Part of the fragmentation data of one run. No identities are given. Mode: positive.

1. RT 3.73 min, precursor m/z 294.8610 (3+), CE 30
102.0914, 49; 114.5653, 11; 123.1169, 100; 124.1204, 9; 140.1436, 14; 143.0942, 45; 145.0498, 13; 159.0648, 14; 165.1078, 16; 171.1253, 19; 184.1333, 10; 193.1385, 44; 193.6403, 8; 202.1076, 76; 203.1113, 9; 216.1230, 45; 245.1501, 9; 246.1325, 18; 258.1697, 21; 302.1963, 28; 324.2185, 10; 345.2386, 13

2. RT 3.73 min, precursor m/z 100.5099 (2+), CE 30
47.0782, 12; 47.5163, 13; 48.2139, 14; 53.3012, 12; 59.0604, 100; 62.4941, 13; 79.0180, 59; 80.4661, 12; 121.5479, 13; 138.2125, 13

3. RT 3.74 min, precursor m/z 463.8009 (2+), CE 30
102.0916, 100; 106.2354, 21; 123.1172, 33; 144.1019, 30; 152.2400, 22; 176.8224, 21; 202.1074, 37; 260.1488, 47; 345.9209, 23

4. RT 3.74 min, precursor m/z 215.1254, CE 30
57.3250, 7; 66.6488, 9; 67.7213, 7; 106.4584, 8; 114.5659, 9; 191.9277, 7; 208.6009, 9; 215.1253, 100

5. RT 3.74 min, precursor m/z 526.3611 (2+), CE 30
123.1169, 76; 128.1071, 31; 184.1697, 67; 202.1075, 70; 284.1857, 35; 285.1831, 25; 302.1971, 24; 325.7239, 28; 334.7274, 76; 335.2297, 20; 375.7670, 97; 376.2693, 40; 385.2693, 44; 467.3477, 27; 476.3143, 34; 476.8178, 20; 485.2852, 56; 526.3613, 60; 567.3645, 34; 585.3746, 60; 868.5528, 100; 869.5542, 48

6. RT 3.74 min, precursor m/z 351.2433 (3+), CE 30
123.1167, 84; 128.1070, 11; 143.0944, 47; 145.0496, 14; 184.1336, 26; 184.1702, 13; 193.1387, 66; 202.1078, 100; 203.1095, 18; 216.1236, 27; 234.1789, 22; 250.1549, 18; 264.7793, 13; 284.1846, 19; 302.1964, 29; 324.2187, 15; 334.7300, 34; 345.2391, 16; 424.3038, 12; 435.2846, 13; 485.2887, 20; 586.3844, 13

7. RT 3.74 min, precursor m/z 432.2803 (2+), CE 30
95.4479, 29; 98.8273, 36; 105.1580, 28; 108.1773, 30; 111.2934, 30; 120.8129, 31; 126.1575, 33; 133.0862, 100; 133.7692, 36; 284.6844, 36; 785.4131, 32

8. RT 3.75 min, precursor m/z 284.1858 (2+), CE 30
67.8076, 8; 70.9561, 8; 74.7570, 10; 81.0700, 15; 89.0604, 11; 123.1170, 71; 143.0940, 20; 145.0494, 22; 202.1078, 100; 243.1466, 77; 243.6492, 25; 284.1856, 38; 324.2174, 17; 445.2564, 24

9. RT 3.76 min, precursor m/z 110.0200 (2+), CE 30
77.9987, 41; 78.5003, 2; 86.0064, 3; 87.0040, 100; 87.5053, 5; 88.0042, 8; 89.5067, 18; 96.0093, 3; 98.5120, 22; 99.5122, 5; 110.0201, 4; 113.9637, 21; 131.9742, 11

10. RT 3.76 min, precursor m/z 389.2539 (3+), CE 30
123.1169, 85; 124.1207, 10; 143.0941, 35; 159.0652, 14; 184.1333, 28; 193.1385, 41; 202.1076, 100; 203.1104, 10; 216.1231, 69; 234.1783, 11; 245.1495, 16; 250.1545, 20; 284.1864, 25; 284.6842, 40; 285.1841, 25; 302.1967, 25; 317.8804, 9; 324.2166, 13; 334.7277, 17; 416.2296, 15; 485.2857, 24; 585.3755, 16

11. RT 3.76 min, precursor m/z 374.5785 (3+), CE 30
123.1170, 74; 140.1441, 23; 143.0940, 18; 145.0495, 11; 166.1596, 11; 171.1253, 53; 184.1333, 23; 202.1073, 100; 212.1649, 13; 216.1234, 53; 253.3553, 11; 258.1702, 38; 266.6760, 10; 284.1858, 16; 284.6832, 19; 285.1843, 17; 309.5378, 8; 312.7161, 24; 341.2420, 10; 485.2860, 11

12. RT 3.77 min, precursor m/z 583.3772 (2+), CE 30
123.1168, 48; 166.1594, 13; 184.1697, 20; 202.1075, 39; 216.1230, 100; 284.1856, 22; 284.6834, 19; 285.1825, 25; 298.2007, 12; 325.7220, 19; 334.7274, 23; 375.7675, 27; 376.2693, 10; 385.2719, 12; 476.3170, 19; 485.2852, 26; 567.3627, 12; 583.3781, 10; 585.3748, 17; 699.4050, 10; 768.4592, 10; 868.5511, 16

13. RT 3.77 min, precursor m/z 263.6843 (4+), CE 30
111.8307, 8; 115.3564, 10; 123.1170, 100; 143.0940, 34; 143.5957, 12; 145.0494, 14; 151.5673, 10; 164.6101, 15; 193.1385, 58; 202.1073, 97; 227.1406, 9; 234.1794, 13; 245.1516, 20; 284.1858, 26; 302.1966, 39; 303.1996, 12; 324.2160, 12; 345.2380, 25; 590.4510, 10

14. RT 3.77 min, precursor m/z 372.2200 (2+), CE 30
81.0700, 13; 84.0813, 8; 108.4324, 7; 123.1168, 52; 124.3993, 6; 129.0547, 7; 143.0941, 100; 143.5965, 16; 145.0496, 9; 156.1022, 9; 159.0651, 23; 184.1334, 21; 202.1078, 56; 216.1237, 54; 217.1265, 8; 245.1504, 7; 246.1346, 22; 250.1544, 46; 250.6576, 7; 341.2404, 8; 372.2173, 6; 446.2403, 8

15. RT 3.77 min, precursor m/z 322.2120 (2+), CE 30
81.0702, 14; 87.7921, 9; 102.0912, 100; 103.3990, 9; 123.1170, 63; 215.1518, 37; 246.1338, 53; 260.1508, 39; 460.2558, 26

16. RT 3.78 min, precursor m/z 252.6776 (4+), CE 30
123.1168, 100; 125.5292, 30; 145.0501, 35; 171.1254, 65; 193.0872, 42; 193.1401, 58; 202.1081, 87; 258.1699, 36; 346.9818, 36; 426.9202, 28; 470.4818, 32; 505.4419, 28; 815.4766, 32

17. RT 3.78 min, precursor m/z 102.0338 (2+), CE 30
56.9648, 22; 58.5046, 9; 59.0603, 4; 60.0446, 2; 61.0076, 3; 67.5099, 18; 70.0126, 37; 76.5153, 3; 79.0179, 100; 79.5198, 4; 81.5206, 7; 85.0285, 2; 88.0231, 28; 90.5259, 18; 99.5315, 4

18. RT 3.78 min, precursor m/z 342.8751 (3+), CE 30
114.5651, 17; 123.1170, 86; 124.1202, 8; 143.0941, 100; 143.5957, 13; 145.0497, 26; 159.0656, 18; 184.1332, 20; 186.5862, 10; 193.1386, 13; 202.1075, 77; 215.1155, 30; 216.1233, 58; 227.1400, 10; 238.1395, 8; 245.1491, 24; 265.1599, 12; 302.1968, 14; 322.1744, 11; 346.1501, 43; 360.1642, 14; 446.2411, 14

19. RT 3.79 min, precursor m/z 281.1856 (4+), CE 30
120.3518, 9; 123.1168, 89; 123.5216, 11; 140.1441, 15; 143.0946, 56; 145.0497, 22; 159.0649, 10; 171.1256, 67; 171.6271, 9; 184.1338, 24; 190.1236, 12; 202.1077, 100; 212.1647, 18; 216.1236, 39; 243.6527, 10; 245.1502, 12; 258.1703, 31; 301.2132, 12; 303.2208, 9; 318.6400, 10; 510.0587, 10; 859.1102, 11

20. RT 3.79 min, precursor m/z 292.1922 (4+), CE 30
123.1169, 99; 124.1201, 11; 143.0940, 85; 143.5961, 10; 145.0496, 25; 159.0658, 11; 162.0766, 7; 184.1334, 19; 193.1386, 45; 193.6405, 12; 202.1075, 100; 203.1114, 9; 216.1230, 46; 227.1395, 13; 243.1462, 11; 245.1495, 19; 250.1544, 20; 284.1855, 12; 302.1967, 29; 324.2185, 11; 345.2384, 11; 416.2258, 11

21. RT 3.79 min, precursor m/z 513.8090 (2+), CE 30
123.1171, 61; 158.4466, 11; 159.0655, 24; 167.0123, 13; 184.1682, 13; 202.1081, 30; 216.1234, 100; 248.6571, 14; 282.5504, 14; 284.6845, 23; 285.1837, 19; 332.6464, 16; 334.7296, 18; 346.1501, 41; 356.7059, 28; 357.2037, 20; 360.1657, 27; 367.2593, 14; 406.7502, 34; 629.3189, 18

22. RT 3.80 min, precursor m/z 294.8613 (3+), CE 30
95.0857, 14; 102.0914, 69; 123.1171, 100; 143.0944, 77; 143.5960, 15; 145.0498, 14; 159.0653, 13; 184.1337, 13; 193.1386, 39; 202.1076, 93; 203.1116, 13; 216.1235, 55; 245.1502, 21; 250.1557, 16; 253.8815, 25; 271.8452, 14; 276.8982, 12; 284.1885, 10; 302.1953, 34; 324.2183, 17; 345.2406, 13; 416.2281, 17

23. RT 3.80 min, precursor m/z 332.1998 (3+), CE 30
123.1162, 64; 123.9192, 34; 143.0945, 100; 202.1087, 44; 260.4846, 36; 346.1536, 45; 351.3146, 36

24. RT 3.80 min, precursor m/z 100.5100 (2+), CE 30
55.0545, 12; 59.0604, 100; 60.0445, 17; 67.5101, 19; 70.0125, 16; 70.4414, 12; 72.0446, 19; 79.0179, 58; 83.0854, 15; 88.0232, 22; 90.5257, 27; 93.0504, 12; 102.0908, 14

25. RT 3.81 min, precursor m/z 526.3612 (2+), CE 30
123.1168, 89; 128.1068, 27; 166.1585, 24; 184.1696, 63; 202.1077, 76; 284.1856, 51; 285.1823, 33; 302.1964, 24; 325.7224, 34; 334.7279, 80; 335.2299, 27; 375.7672, 100; 376.2677, 47; 385.2716, 44; 476.3172, 42; 476.8176, 31; 485.2858, 45; 526.3614, 55; 567.3653, 28; 585.3762, 54; 868.5525, 86; 869.5605, 41

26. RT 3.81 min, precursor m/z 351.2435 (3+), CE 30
123.1166, 100; 124.1206, 22; 143.0939, 19; 145.0500, 16; 191.5358, 14; 193.1390, 33; 193.6397, 13; 202.1076, 91; 216.1230, 16; 234.1792, 16; 284.1867, 19; 285.1854, 15; 302.1971, 43; 324.2185, 16; 334.7292, 28; 585.3751, 15

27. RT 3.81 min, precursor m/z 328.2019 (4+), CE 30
142.5972, 18; 143.0943, 72; 143.5955, 18; 145.0504, 35; 157.0004, 21; 159.0653, 20; 171.1258, 22; 186.5860, 23; 202.1084, 100; 215.1157, 36; 216.1233, 76; 243.1458, 34; 250.1552, 23; 258.1706, 37; 277.3718, 17; 346.1490, 75; 402.2119, 20; 416.2280, 19; 857.3832, 18; 1135.7581, 17

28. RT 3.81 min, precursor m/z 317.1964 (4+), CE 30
143.0947, 85; 144.1588, 28; 145.0497, 53; 171.1256, 49; 202.1082, 100; 216.1246, 55; 570.5361, 29

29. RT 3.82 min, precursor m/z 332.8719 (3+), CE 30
114.5655, 10; 115.0394, 8; 123.1169, 71; 143.0941, 57; 143.5962, 6; 145.0496, 12; 156.1025, 9; 159.0654, 23; 184.1330, 15; 190.1246, 6; 202.1076, 78; 203.1110, 6; 216.1233, 100; 217.1268, 10; 221.6268, 6; 227.1396, 7; 245.1509, 13; 250.1543, 27; 250.6561, 5; 324.2156, 12; 416.2277, 26; 459.2697, 10

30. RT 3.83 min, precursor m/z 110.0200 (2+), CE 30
77.9987, 40; 86.0064, 4; 87.0040, 100; 87.5054, 5; 88.0042, 9; 89.5067, 18; 96.0093, 3; 98.5120, 23; 99.5122, 5; 110.0201, 4; 113.9637, 22; 131.9742, 11

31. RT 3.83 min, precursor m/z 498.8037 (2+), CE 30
115.0392, 5; 123.1169, 31; 159.0653, 13; 176.0923, 4; 184.1336, 6; 202.1075, 27; 216.1232, 100; 217.1263, 10; 242.1384, 6; 284.1860, 14; 284.6841, 19; 285.1836, 10; 291.1936, 8; 298.2019, 4; 324.2176, 4; 391.7432, 12; 392.2446, 5; 416.2297, 3; 485.2859, 16; 486.2910, 4; 699.4045, 11; 700.4101, 4

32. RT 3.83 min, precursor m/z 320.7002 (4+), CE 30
143.0947, 35; 145.0493, 20; 173.0524, 14; 184.1320, 21; 202.1077, 100; 216.1235, 44; 250.1548, 37; 549.6729, 13; 641.8633, 15; 1120.4238, 13

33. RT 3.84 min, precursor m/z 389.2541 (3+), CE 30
123.1168, 98; 126.0548, 11; 143.0942, 58; 184.1333, 23; 193.1384, 39; 202.1069, 100; 216.1224, 65; 245.1515, 15; 250.1549, 22; 284.1861, 33; 284.6833, 31; 285.1834, 18; 302.1997, 23; 317.8824, 19; 334.7306, 28; 384.0269, 12; 434.7867, 14; 485.2901, 22; 507.2639, 15; 678.6610, 13; 993.8890, 13; 1097.0598, 13

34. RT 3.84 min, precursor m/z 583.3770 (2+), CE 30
123.1168, 49; 166.1585, 12; 184.1699, 19; 202.1073, 36; 216.1231, 100; 284.1856, 20; 284.6829, 17; 285.1830, 19; 298.2026, 11; 325.7233, 17; 334.7277, 22; 375.7674, 23; 376.2708, 10; 385.2694, 13; 476.3178, 24; 476.8165, 13; 485.2862, 26; 567.3651, 14; 585.3729, 15; 768.4650, 11; 868.5541, 12; 982.5948, 10

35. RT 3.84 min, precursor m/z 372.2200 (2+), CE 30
81.0698, 15; 84.0807, 17; 85.0647, 14; 100.3888, 9; 123.1169, 83; 143.0950, 20; 145.0497, 20; 159.0654, 30; 184.1334, 12; 202.1077, 28; 215.1146, 97; 215.6172, 14; 216.1223, 100; 242.1409, 12; 246.1336, 14; 250.1563, 14; 265.1610, 33; 311.8472, 11; 322.1776, 17; 331.4155, 10; 346.1498, 69; 446.2393, 28

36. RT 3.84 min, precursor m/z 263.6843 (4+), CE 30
114.5650, 15; 121.9841, 13; 123.1170, 100; 143.0947, 47; 145.0494, 20; 165.4726, 11; 193.1389, 88; 193.6415, 16; 202.1075, 79; 245.1502, 21; 302.1964, 48; 537.7853, 17

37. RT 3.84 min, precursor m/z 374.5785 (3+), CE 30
123.1170, 80; 130.1661, 22; 171.1256, 85; 202.1076, 100; 216.1250, 50; 216.1699, 22; 258.1682, 27; 263.2385, 21; 312.7154, 31; 318.5026, 24

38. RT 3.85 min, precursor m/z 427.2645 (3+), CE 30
143.0948, 37; 184.1334, 36; 202.1082, 78; 216.1225, 100; 284.1876, 17; 285.1846, 24; 604.8938, 22

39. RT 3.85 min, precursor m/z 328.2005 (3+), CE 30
114.5649, 14; 123.1170, 100; 124.1209, 13; 140.1436, 23; 143.0942, 43; 145.0498, 20; 159.0657, 20; 171.1257, 50; 187.5631, 8; 193.1388, 13; 202.1077, 93; 215.1165, 9; 216.1231, 38; 227.1399, 9; 258.1710, 25; 301.2127, 10; 346.1507, 31; 360.1660, 14; 560.2766, 11

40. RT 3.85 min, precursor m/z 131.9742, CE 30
42.0339, 4; 44.0497, 3; 85.0477, 3; 86.0964, 100; 88.0042, 13; 89.0018, 5; 89.9401, 5; 107.9504, 4; 111.0200, 4; 113.9639, 3; 125.9609, 3

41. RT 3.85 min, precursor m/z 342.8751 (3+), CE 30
123.1170, 100; 124.1203, 10; 140.1436, 16; 143.0944, 57; 145.0500, 30; 159.0655, 24; 184.1337, 10; 193.1389, 51; 193.6398, 9; 202.1077, 87; 203.1114, 12; 215.1158, 14; 216.1234, 52; 228.1238, 12; 243.1445, 9; 245.1496, 13; 265.1602, 12; 302.1953, 26; 324.2177, 16; 345.2401, 22; 346.1509, 34; 360.1663, 17

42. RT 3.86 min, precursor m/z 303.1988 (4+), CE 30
143.0946, 100; 202.1082, 86; 255.1384, 53; 348.4231, 48; 712.4379, 67; 933.9908, 58

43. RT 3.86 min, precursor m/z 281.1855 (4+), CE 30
123.1169, 100; 138.6348, 18; 143.0945, 59; 145.0500, 29; 147.0800, 19; 171.1259, 73; 184.1330, 26; 202.1080, 81; 206.0396, 19; 216.1246, 36; 258.1700, 32; 302.7043, 21

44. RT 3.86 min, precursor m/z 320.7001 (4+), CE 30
143.0942, 77; 143.5959, 17; 145.0494, 26; 159.0655, 35; 184.1331, 23; 190.1239, 9; 202.1074, 100; 216.1236, 77; 243.1475, 12; 245.1496, 17; 250.1554, 42; 250.6552, 17; 261.4979, 10; 265.2336, 9; 285.1860, 11; 324.2170, 18; 416.2277, 18; 459.2679, 12; 515.9861, 10; 608.1131, 12; 667.0571, 9; 820.4877, 14

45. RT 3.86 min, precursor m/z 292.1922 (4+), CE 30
123.1169, 93; 124.1198, 10; 143.0942, 70; 143.5963, 12; 145.0496, 23; 156.1018, 10; 159.0658, 10; 162.0765, 8; 184.1334, 18; 193.1386, 36; 193.6406, 8; 202.1077, 100; 203.1115, 9; 216.1230, 38; 227.1401, 11; 245.1496, 17; 250.1543, 15; 284.1859, 9; 302.1965, 25; 324.2180, 14; 345.2378, 11; 416.2253, 10

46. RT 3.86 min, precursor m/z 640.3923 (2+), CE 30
146.3121, 7; 159.0652, 14; 166.1593, 8; 202.1084, 25; 216.1235, 100; 217.1267, 13; 219.4537, 9; 284.1842, 11; 284.6836, 12; 285.1866, 12; 298.2003, 11; 358.2942, 7; 432.7841, 11; 433.2877, 7; 485.2815, 9; 499.2972, 9; 535.6229, 8; 604.0561, 8; 982.5788, 11

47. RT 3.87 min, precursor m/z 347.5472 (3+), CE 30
114.5653, 52; 115.0392, 9; 123.1169, 80; 124.1200, 10; 143.0942, 77; 143.5962, 13; 145.0500, 21; 155.6052, 13; 159.0652, 45; 165.1081, 10; 190.1252, 11; 202.1075, 73; 216.1230, 100; 217.1264, 9; 221.6261, 13; 227.1401, 10; 245.1503, 24; 246.1326, 24; 250.1547, 25; 272.1679, 17; 416.2280, 14; 460.2586, 18

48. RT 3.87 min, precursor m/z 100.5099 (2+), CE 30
51.4008, 12; 59.0603, 100; 67.5104, 15; 70.0127, 17; 79.0181, 45; 88.0230, 14; 90.5258, 18; 105.8174, 13; 132.0111, 12; 144.2769, 14

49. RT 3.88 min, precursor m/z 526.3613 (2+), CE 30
123.1168, 88; 128.1071, 27; 184.1699, 66; 202.1074, 89; 284.1860, 54; 284.6842, 25; 285.1832, 41; 302.1967, 20; 325.7241, 23; 334.7282, 66; 335.2292, 34; 375.7666, 100; 376.2673, 47; 385.2720, 50; 467.3490, 25; 476.3186, 38; 476.8195, 21; 485.2836, 57; 567.3640, 29; 585.3762, 64; 868.5542, 100; 869.5610, 43

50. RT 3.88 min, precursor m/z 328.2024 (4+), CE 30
143.0949, 78; 145.0504, 66; 149.1832, 36; 150.1349, 37; 202.1081, 100; 216.1246, 41; 245.1482, 41; 483.7494, 35; 977.9973, 46

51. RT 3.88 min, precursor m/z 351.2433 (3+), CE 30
123.1169, 100; 193.1390, 74; 202.1080, 74; 285.1852, 27; 296.3195, 28; 302.1973, 55; 346.3339, 25; 636.8737, 32

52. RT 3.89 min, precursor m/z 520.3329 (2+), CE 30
112.3288, 18; 115.4400, 17; 123.1172, 37; 133.0862, 51; 159.0655, 21; 202.1077, 18; 216.1227, 100; 260.1499, 25; 272.1634, 19; 413.7527, 19

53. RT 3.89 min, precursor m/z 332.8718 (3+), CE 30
114.5648, 10; 115.0393, 8; 123.1169, 82; 124.1205, 8; 143.0942, 95; 143.5959, 14; 145.0493, 16; 156.1019, 12; 159.0654, 19; 184.1334, 20; 190.1247, 12; 202.1076, 100; 203.1114, 9; 216.1231, 81; 217.1266, 9; 227.1398, 13; 245.1499, 17; 250.1547, 27; 250.6572, 9; 324.2173, 9; 416.2288, 28; 459.2694, 11

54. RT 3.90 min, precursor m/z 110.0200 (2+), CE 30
68.9933, 3; 77.9987, 47; 78.5003, 2; 86.0064, 4; 87.0040, 100; 87.5054, 5; 88.0042, 9; 89.5067, 41; 90.0081, 3; 98.0143, 3; 98.5120, 41; 99.0134, 3; 99.5122, 7; 107.0197, 2; 110.0201, 23; 113.9637, 25; 118.5277, 3; 131.9743, 15; 154.9903, 6

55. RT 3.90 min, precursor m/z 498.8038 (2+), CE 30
123.1170, 30; 131.8060, 13; 137.0473, 12; 153.1305, 14; 159.0665, 13; 181.7080, 14; 202.1080, 36; 207.1016, 14; 216.1232, 100; 284.1900, 18; 284.6845, 26; 285.1840, 22; 321.5750, 13; 485.2852, 22; 508.6060, 14

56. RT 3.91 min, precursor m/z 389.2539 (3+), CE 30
123.1169, 64; 125.5299, 19; 137.1941, 18; 140.9864, 19; 143.0942, 39; 184.1329, 38; 193.1386, 62; 202.1075, 100; 216.1227, 56; 284.1837, 26; 284.6838, 47; 302.1983, 36; 416.2364, 22; 860.0150, 22

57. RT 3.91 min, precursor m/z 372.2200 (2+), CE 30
81.0699, 15; 84.0807, 7; 102.0913, 100; 103.0951, 4; 115.0390, 4; 123.1168, 50; 124.1201, 4; 128.1072, 5; 145.0495, 9; 159.0652, 19; 193.1385, 21; 202.1075, 12; 216.1230, 36; 217.1260, 4; 265.1597, 17; 302.1967, 11; 346.1498, 35; 347.1524, 6; 360.1656, 21; 446.2384, 10; 468.2601, 5; 560.2713, 9

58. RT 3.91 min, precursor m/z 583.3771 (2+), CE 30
123.1171, 40; 141.9051, 15; 202.1083, 37; 216.1229, 100; 283.8494, 12; 284.1852, 23; 284.6845, 20; 285.1841, 20; 325.7227, 15; 334.7318, 17; 367.2592, 13; 375.7678, 14; 432.7689, 12; 485.2838, 36; 512.2381, 15; 583.3785, 16; 837.2223, 13; 868.5514, 15; 869.5508, 13

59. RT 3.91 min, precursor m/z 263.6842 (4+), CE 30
123.1169, 100; 143.0939, 42; 176.4187, 19; 193.1388, 70; 193.6401, 28; 194.4967, 19; 202.1082, 83; 245.1497, 22; 251.2266, 19; 301.5932, 17; 302.1965, 37; 391.4813, 20; 403.4968, 19; 423.2995, 18

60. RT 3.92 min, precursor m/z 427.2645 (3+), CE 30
143.0942, 47; 145.0501, 9; 159.0650, 19; 184.1331, 26; 202.1076, 71; 216.1232, 100; 217.1257, 12; 245.1503, 9; 250.1541, 24; 250.6536, 7; 284.1867, 20; 284.5182, 16; 284.6837, 38; 285.1845, 22; 291.1936, 6; 298.1995, 9; 324.2172, 7; 384.7367, 9; 391.7450, 12; 416.2255, 16; 485.2866, 18; 699.4066, 7

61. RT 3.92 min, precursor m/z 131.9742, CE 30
42.0339, 4; 71.9294, 3; 86.0964, 100; 87.1001, 3; 88.0043, 11; 89.0018, 5; 89.9398, 4; 90.9484, 3; 97.0096, 4; 107.9508, 5; 116.9068, 2

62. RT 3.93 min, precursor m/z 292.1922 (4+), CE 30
123.1169, 91; 143.0941, 82; 143.5960, 13; 145.0495, 19; 159.0650, 11; 162.0768, 10; 184.1335, 14; 190.1253, 8; 193.1385, 38; 193.6410, 10; 202.1077, 100; 203.1115, 9; 216.1233, 41; 227.1397, 9; 243.1465, 8; 245.1499, 17; 250.1548, 12; 284.1857, 8; 302.1965, 27; 324.2167, 10; 345.2392, 12; 416.2282, 10

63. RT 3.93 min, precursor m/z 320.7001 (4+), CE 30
143.0943, 74; 145.0499, 23; 161.0190, 11; 165.4168, 11; 176.0931, 12; 184.1331, 19; 202.1077, 100; 216.1237, 69; 227.1390, 11; 245.1502, 26; 250.1544, 26; 416.2281, 13; 801.0689, 10

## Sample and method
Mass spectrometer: Thermo Orbitrap Exploris 120
Study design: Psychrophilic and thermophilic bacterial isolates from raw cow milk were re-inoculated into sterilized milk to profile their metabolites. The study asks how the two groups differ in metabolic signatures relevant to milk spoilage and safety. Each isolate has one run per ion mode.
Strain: isolate ER1
Material: sterilized milk culture
Treatment: thermophilic isolate inoculated, 55 C for 48 hours
Method: positive ion mode
Group: thermophile
Dataset: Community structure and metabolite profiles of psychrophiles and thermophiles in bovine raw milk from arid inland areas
